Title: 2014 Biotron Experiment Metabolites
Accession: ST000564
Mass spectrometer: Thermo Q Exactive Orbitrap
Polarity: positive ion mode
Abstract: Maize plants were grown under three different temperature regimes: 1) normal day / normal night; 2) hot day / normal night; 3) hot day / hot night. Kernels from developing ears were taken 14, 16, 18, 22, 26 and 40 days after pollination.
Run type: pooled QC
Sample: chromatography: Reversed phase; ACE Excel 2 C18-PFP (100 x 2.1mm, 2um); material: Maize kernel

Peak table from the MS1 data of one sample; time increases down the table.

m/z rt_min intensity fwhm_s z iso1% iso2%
141.1585 2.60 1.4e5 6 - - -
104.5239 2.60 1.2e5 1 - - -
126.0552 2.61 1.1e5 10 - - -
154.0839 2.62 1.1e5 7 - - -
86.0972 2.63 1.2e6 8 1 5 -
153.0408 2.68 1.4e5 8 - - -
79.5203 2.68 1.1e5 119 - - -
126.0553 2.83 1.1e5 9 - - -
81.5212 2.86 1.7e5 4 - - -
154.9934 2.86 1.6e5 95 - - -
120.0240 2.88 2.2e5 40 - - -
100.0334 2.89 1.3e5 38 - - -
100.0334 2.95 1.2e5 20 - - -
81.5212 2.96 1.6e5 2 - - -
139.0504 2.98 2.6e5 3 - - -
162.0585 3.00 8.7e4 10 - - -
152.9474 3.01 1.9e5 249 - - -
113.0351 3.03 3.8e5 14 - - -
81.5212 3.03 1.5e5 9 - - -
245.0769 3.03 1.3e5 11 - - -
267.0588 3.03 9.1e4 11 - - -
156.0424 3.05 2.8e5 232 - - -
139.0504 3.06 7.9e5 9 1 6 -
121.0400 3.08 2.4e5 9 - - -
188.0543 3.11 1.3e5 9 - - -
166.0727 3.11 9.7e4 9 - - -
126.0552 3.11 1.0e5 28 - - -
147.9896 3.11 7.6e4 243 - - -
145.9546 3.14 7.5e4 288 - - -
154.9933 3.19 1.7e5 37 - - -
91.0282 3.21 1.8e5 69 - - -
139.0504 3.25 1.8e5 7 - - -
81.5212 3.25 1.4e5 1 - - -
79.5203 3.35 9.8e4 19 - - -
81.5212 3.37 1.5e5 10 - - -
139.0504 3.38 1.2e5 10 - - -
157.0134 3.40 1.1e5 9 - - -
100.0334 3.51 1.1e5 17 - - -
123.0446 3.56 2.5e5 17 - - -
136.0760 3.58 8.5e5 9 - - -
